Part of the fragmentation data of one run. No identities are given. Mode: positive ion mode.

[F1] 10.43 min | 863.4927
184.0741  0.02
375.2515  0.07
377.2679  0.10
378.2684  0.02
601.2679  0.04
603.2810  0.07
603.5356  0.07
604.5381  0.05
637.4803  1.00
638.4857  0.41
639.4894  0.07
863.4945  0.24

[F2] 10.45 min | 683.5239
107.0861  0.02
121.1010  0.04
135.1155  0.03
179.1427  0.21
180.1461  0.03
259.2044  0.03
275.1999  0.02
303.2673  0.05
331.2631  1.00
332.2666  0.23
333.2775  0.10
334.2818  0.02
335.2586  0.15
336.2596  0.03
349.2769  0.02
405.3006  0.11
406.3081  0.02
407.3151  0.03
423.3131  0.03
683.5236  0.67

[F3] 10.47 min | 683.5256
93.0696  0.03
107.0850  0.02
109.1014  0.02
121.1010  0.04
133.1004  0.03
135.1159  0.03
149.1320  0.03
177.1273  0.02
179.1431  0.15
180.1465  0.02
259.2052  0.02
275.2034  0.03
303.2678  0.09
304.2697  0.03
331.2636  1.00
332.2657  0.26
333.2763  0.10
334.2810  0.02
335.2583  0.16
336.2607  0.03
349.2714  0.04
405.2987  0.11
406.3020  0.02
407.3153  0.02
423.3104  0.03
424.3192  0.02
683.5248  0.58

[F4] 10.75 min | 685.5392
123.1166  0.02
175.1492  0.02
179.1429  0.20
180.1463  0.03
263.2361  0.03
289.2168  0.02
303.2672  0.05
331.2635  1.00
332.2672  0.28
333.2771  0.10
334.2831  0.02
335.2574  0.03
337.2742  0.16
338.2757  0.03
349.2729  0.03
405.2995  0.10
406.3051  0.02
423.3108  0.04
683.5233  0.03
685.5410  0.72

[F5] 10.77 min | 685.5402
95.0857  0.02
175.1486  0.02
179.1429  0.16
303.2671  0.06
331.2630  1.00
332.2661  0.25
333.2765  0.09
334.2834  0.02
337.2751  0.15
338.2768  0.04
349.2727  0.04
405.3002  0.10
406.3048  0.03
423.3116  0.03
685.5400  0.63

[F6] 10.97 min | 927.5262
335.2585  0.02
593.2739  0.03
594.2823  0.02
649.3017  0.01
861.4753  0.01
862.4852  0.01
867.5152  0.02
868.5098  0.01
927.5264  1.00

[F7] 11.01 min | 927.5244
305.9763  0.03
335.2572  0.06
593.2805  0.04
627.2037  0.04
628.2095  0.04
629.2183  0.03
646.2288  0.04
647.2281  0.04
655.2895  0.03
867.5112  0.04
927.5269  1.00

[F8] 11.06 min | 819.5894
184.0730  0.65
185.0749  0.04
187.0357  0.11
188.0403  0.03
239.2383  0.03
261.2188  0.09
262.2243  0.04
279.2332  0.03
313.2734  0.11
314.2760  0.04
335.2563  0.10
336.2620  0.05
533.2717  0.10
534.2755  0.05
539.3179  0.05
561.2859  0.03
574.5029  0.03
637.5283  0.03
641.5106  0.05
655.5423  0.91
656.5463  0.42
657.5428  0.10
757.5117  0.04
758.5172  0.03
801.5725  0.03
816.5751  0.07
817.5477  1.00
819.5882  1.00

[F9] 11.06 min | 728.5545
95.0842  0.03
123.1208  0.03
146.9776  0.04
184.0736  1.00
185.0747  0.05
266.2825  0.04
279.2702  0.06
289.2494  0.03
337.2725  0.36
338.2760  0.09
339.2907  0.23
363.2894  0.56
364.2822  0.14
365.2673  0.04
365.3006  0.04
390.2796  0.05
392.2883  0.08
585.5181  0.07
587.5438  0.05
685.4346  0.14
686.4375  0.05
725.5226  0.05
725.5565  0.05

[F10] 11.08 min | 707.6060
101.0707  0.01
184.0734  0.36
185.0714  0.01
563.5372  0.02
705.5134  0.01
705.5951  0.02
707.6064  1.00

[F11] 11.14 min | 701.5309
184.0733  0.58
279.2704  0.04
313.2730  0.08
331.2606  0.04
339.2885  0.30
340.2905  0.11
349.2715  0.04
364.2624  0.07
371.2591  0.14
427.2788  0.07
445.2975  0.09
561.5275  0.06
563.5460  0.04
637.4775  0.07
683.5230  0.51
684.5220  0.24
685.5280  0.04
699.5539  0.04
699.5867  0.05
701.5338  1.00

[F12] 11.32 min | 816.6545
184.0733  0.34
185.0763  0.04
245.2272  0.06
250.2498  0.03
262.2528  0.25
263.2376  0.08
268.2619  0.03
280.2636  0.35
281.2654  0.07
298.2758  0.21
299.2805  0.04
316.2853  0.07
356.3524  0.12
398.3612  0.03
428.3688  0.03
600.5646  0.04
618.5812  0.21
619.5833  0.09
620.5849  0.03
636.5935  1.00
637.5952  0.53
638.6008  0.09
653.5286  0.04
654.6028  0.58
655.5408  0.09
655.6054  0.26
656.6086  0.07
757.5164  0.03

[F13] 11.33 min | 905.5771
459.2178  0.05
473.2298  0.04
487.2498  0.04
515.2429  0.26
516.2502  0.13
547.2680  0.09
548.2659  0.04
565.2420  0.08
566.2498  0.04
575.2665  1.00
576.2668  0.57
577.2692  0.10
608.2676  0.04
609.2668  0.16
610.2809  0.08
624.2575  0.14
625.2650  0.19
626.2697  0.10
627.2794  0.10
838.6339  0.05
885.5489  0.13
886.5569  0.13
887.5677  0.13
888.5757  0.08
901.5504  0.05
902.5438  0.09
903.5569  0.24
905.5639  0.12

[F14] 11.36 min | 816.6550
146.9834  0.04
184.0722  0.53
185.0764  0.07
186.0770  0.03
245.2285  0.04
262.2528  0.30
263.2426  0.06
280.2635  0.39
281.2663  0.08
298.2728  0.19
299.2800  0.03
316.2867  0.06
356.3514  0.10
398.3665  0.03
600.5784  0.05
601.5707  0.04
618.5821  0.23
619.5882  0.08
636.5923  1.00
637.5973  0.44
638.6087  0.08
653.5241  0.09
654.6038  0.53
655.5425  0.22
655.6038  0.29
656.5428  0.09
656.6070  0.06
757.5208  0.07

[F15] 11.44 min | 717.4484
81.0690  0.05
95.0863  0.05
120.9662  0.12
121.1024  0.05
184.0731  0.84
185.0759  0.06
263.2360  0.05
339.2900  0.05
457.2307  0.07
595.4754  0.18
596.4690  0.07
597.4877  0.59
598.4913  0.21
617.4515  0.26
618.4614  0.12
619.4695  1.00
620.4761  0.36
621.4805  0.08
646.5447  0.08
648.5561  0.15
649.5488  0.11
715.4277  0.19
717.4440  0.50

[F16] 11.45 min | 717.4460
97.0651  0.04
120.9660  0.22
123.1157  0.04
135.1194  0.04
145.1024  0.04
184.0734  0.58
185.0787  0.05
263.2403  0.05
339.2899  0.07
437.2066  0.08
455.2188  0.04
457.2252  0.06
595.4723  0.13
596.4817  0.06
597.4866  0.66
598.4918  0.28
599.4818  0.04
617.4490  0.25
618.4590  0.11
619.4689  1.00
620.4702  0.44
621.4734  0.09
648.5601  0.14
649.5522  0.06
714.5353  0.05
715.4327  0.15
715.5597  0.06
717.4459  0.47

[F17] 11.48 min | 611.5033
165.0905  0.03
283.2631  0.02
315.1948  0.03
333.2045  1.00
334.2081  0.15
335.2170  0.04
609.3425  0.05
611.5025  0.25

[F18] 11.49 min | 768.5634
146.9829  0.03
184.0732  1.00
185.0775  0.04
341.3058  0.08
342.3107  0.02
561.5256  0.02
627.5342  0.19
628.5370  0.09
629.5429  0.02
707.4994  0.10
708.5004  0.05
766.5771  0.08

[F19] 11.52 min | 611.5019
165.0925  0.02
283.2663  0.03
333.2034  1.00
334.2072  0.14
335.2128  0.02
609.3479  0.02
611.5002  0.18

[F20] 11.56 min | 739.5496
124.9982  0.05
142.9488  0.02
184.0729  1.00
185.0769  0.06
306.2863  0.02
337.2708  0.02
361.2758  0.03
371.2511  0.04
403.2851  0.02
459.1884  0.07
459.3090  0.06
460.1956  0.04
461.2159  0.05
707.5244  0.12
708.5305  0.07
709.5370  0.02
736.5300  0.02
736.5775  0.03
737.4147  0.06
737.5402  0.03
737.6055  0.02
739.5484  0.53

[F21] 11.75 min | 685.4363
685.4364  1.00

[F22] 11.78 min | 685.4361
685.4359  1.00

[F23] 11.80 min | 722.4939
495.2663  0.10
496.2706  0.03
551.3276  0.12
552.3317  0.05
607.3906  0.12
608.3936  0.05
663.4550  0.09
664.4565  0.04
685.4357  1.00
686.4388  0.26

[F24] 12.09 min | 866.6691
533.2552  0.40
534.2550  0.07
592.2676  0.43
593.2758  1.00
594.2794  0.14
866.6688  0.31

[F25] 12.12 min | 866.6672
533.2545  0.40
534.2563  0.09
592.2673  0.46
593.2746  1.00
594.2798  0.16
866.6674  0.54

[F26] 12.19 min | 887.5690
515.2418  0.05
516.2530  0.01
533.2527  0.02
539.2379  0.02
547.2708  0.02
548.2793  0.02
549.2515  0.21
550.2517  0.09
551.2576  0.01
575.2659  0.19
576.2689  0.07
577.2744  0.02
592.2724  0.03
593.2734  0.05
594.2722  0.02
608.2651  0.18
609.2698  0.47
610.2733  0.19
611.2733  0.04
612.2694  0.01
869.5536  0.03
870.5579  0.02
885.5469  0.02
887.5679  1.00

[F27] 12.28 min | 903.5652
473.2334  0.03
515.2440  0.15
516.2459  0.06
520.2448  0.03
548.2780  0.03
575.2662  0.60
576.2692  0.21
577.2678  0.05
593.2782  0.05
594.2825  0.03
660.2951  0.08
661.3016  1.00
662.3053  0.46
663.3082  0.09
869.5551  0.03
870.5503  0.02
871.5377  0.07
872.5403  0.03
886.5600  0.04
887.5583  0.04
903.5637  0.71

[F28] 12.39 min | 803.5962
146.9825  0.02
184.0727  0.06
187.0357  0.49
188.0397  0.06
205.0445  0.02
599.4922  0.02
621.4818  0.02
637.5186  0.02
639.5475  0.71
640.5494  0.40
641.5483  0.10
761.4193  0.02
785.5756  0.03
801.5804  0.03
803.5948  1.00

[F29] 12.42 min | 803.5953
187.0365  0.51
188.0399  0.05
639.5471  0.75
640.5500  0.33
641.5560  0.07
642.5616  0.02
785.5853  0.02
803.5950  1.00

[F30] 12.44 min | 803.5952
187.0361  0.56
188.0393  0.05
205.0462  0.02
639.5474  0.77
640.5509  0.37
641.5536  0.09
785.5830  0.02
803.5942  1.00

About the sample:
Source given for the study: food metagenome
Instrument: maXis
Preparation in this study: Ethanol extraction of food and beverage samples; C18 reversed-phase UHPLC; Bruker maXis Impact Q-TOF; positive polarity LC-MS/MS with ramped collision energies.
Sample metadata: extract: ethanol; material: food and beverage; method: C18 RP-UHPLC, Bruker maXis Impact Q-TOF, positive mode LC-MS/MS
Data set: Global Foodomics dataset 3500
Tags: food
